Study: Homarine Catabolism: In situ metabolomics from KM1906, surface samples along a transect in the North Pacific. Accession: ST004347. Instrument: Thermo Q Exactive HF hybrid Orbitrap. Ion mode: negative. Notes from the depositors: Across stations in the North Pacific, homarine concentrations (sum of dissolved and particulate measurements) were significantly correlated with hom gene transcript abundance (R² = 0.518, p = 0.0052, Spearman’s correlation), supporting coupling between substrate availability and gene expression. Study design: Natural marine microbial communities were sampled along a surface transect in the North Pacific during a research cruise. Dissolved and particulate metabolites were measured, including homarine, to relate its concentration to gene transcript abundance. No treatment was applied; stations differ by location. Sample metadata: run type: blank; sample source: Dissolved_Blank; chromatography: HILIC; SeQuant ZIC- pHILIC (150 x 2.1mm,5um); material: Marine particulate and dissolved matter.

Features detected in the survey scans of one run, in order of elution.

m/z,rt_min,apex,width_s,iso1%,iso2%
339.904,11.83,6.6e4,13,-,-
212.235,11.85,2.8e5,9,-,-
94.931,11.85,1.1e5,9,-,-
157.988,11.85,7.2e4,22,-,-
222.926,11.85,5.8e4,8,-,-
95.028,11.86,9.2e4,14,-,-
178.962,11.86,8.6e4,56,-,-
67.029,11.88,9.6e4,10,-,-
394.859,11.88,6.9e4,14,-,-
414.876,11.88,6.3e4,9,-,-
406.869,11.89,6.8e4,5,-,-
175.954,11.91,5.7e4,14,-,-
82.029,11.93,2.0e5,18,-,-
146.045,11.93,1.4e5,16,-,-
199.170,11.93,1.1e5,69,-,-
157.011,11.93,8.0e4,45,-,-
114.019,11.93,7.7e4,32,-,-
195.905,11.93,7.3e4,11,-,-
123.901,11.94,1.0e5,28,-,-
96.008,11.94,6.5e4,9,-,-
334.881,11.94,6.2e4,13,-,-
256.914,11.96,1.2e5,23,-,-
61.001,11.97,2.8e5,6,-,-
212.017,11.97,1.6e5,40,-,-
117.091,11.97,1.0e5,52,-,-
356.862,11.97,6.9e4,9,-,-
244.906,11.97,6.5e4,7,-,-
123.941,11.97,6.4e4,9,-,-
300.904,11.99,2.6e5,167,-,-
262.908,11.99,1.0e5,45,-,-
181.013,12.00,2.5e5,23,-,-
212.133,12.00,1.3e5,20,-,-
235.121,12.00,9.6e4,128,-,-
322.886,12.02,1.5e5,52,-,-
204.913,12.02,7.6e4,33,-,-
200.944,12.04,7.8e4,20,-,-
276.932,12.04,7.6e4,18,-,-
173.961,12.04,7.5e4,12,-,-
118.040,12.05,2.4e5,6,-,-
131.036,12.05,2.1e5,9,-,-
268.908,12.05,6.9e4,26,-,-
114.935,12.05,5.2e4,13,-,-
174.088,12.07,9.6e4,8,-,-
208.025,12.07,7.7e4,8,-,-
136.936,12.10,9.4e4,8,-,-
61.036,12.10,7.7e4,21,-,-
135.035,12.10,6.0e4,10,-,-
211.787,12.10,5.2e4,8,-,-
337.907,12.11,1.0e5,31,-,-
131.082,12.11,6.1e4,8,-,-
183.102,12.11,5.2e4,22,-,-
143.070,12.13,6.7e4,8,-,-
414.876,12.13,5.6e4,6,-,-
113.023,12.13,4.7e4,11,-,-
294.904,12.15,1.1e5,40,-,-
394.859,12.15,7.6e4,5,-,-
122.024,12.16,1.6e5,16,-,-
212.240,12.16,8.5e4,7,-,-
356.862,12.16,6.0e4,6,-,-
222.926,12.16,5.1e4,14,-,-
132.029,12.18,2.2e5,15,-,-
320.896,12.18,6.0e4,9,-,-
436.858,12.19,7.1e4,17,-,-
220.976,12.19,5.8e4,8,-,-
61.001,12.22,3.3e5,12,-,-
334.894,12.22,5.7e4,13,-,-
204.913,12.24,9.2e4,8,-,-
146.097,12.24,7.5e4,36,-,-
157.988,12.24,7.5e4,8,-,-
293.176,12.24,6.4e4,12,-,-
244.906,12.24,5.4e4,12,-,-
123.940,12.24,5.0e4,10,-,-
82.040,12.25,1.8e5,13,-,-
81.045,12.25,1.2e5,7,-,-
138.066,12.25,9.5e4,18,-,-
177.078,12.25,7.9e4,11,-,-
137.035,12.25,6.9e4,22,-,-
97.040,12.25,6.4e4,9,-,-
144.056,12.25,6.1e4,12,-,-
420.855,12.25,4.9e4,6,-,-
156.951,12.27,6.6e4,16,-,-
235.932,12.27,5.6e4,7,-,-
61.036,12.29,1.0e5,34,-,-
189.078,12.29,8.2e4,6,-,-
115.003,12.29,7.6e4,40,-,-
162.066,12.29,7.3e4,17,-,-
152.034,12.29,6.9e4,8,-,-
107.024,12.29,6.7e4,16,-,-
180.958,12.29,5.8e4,8,-,-
414.876,12.29,5.3e4,8,-,-
90.009,12.30,6.2e4,9,-,-
135.035,12.35,7.3e4,11,-,-
99.044,12.36,7.8e4,7,-,-
459.114,12.38,1.5e5,20,-,-
113.060,12.38,4.9e4,20,-,-
145.051,12.40,3.4e5,4,-,-
110.035,12.40,1.3e5,10,-,-
159.067,12.40,1.2e5,12,-,-
122.035,12.40,1.2e5,16,-,-
187.062,12.40,7.5e4,9,-,-
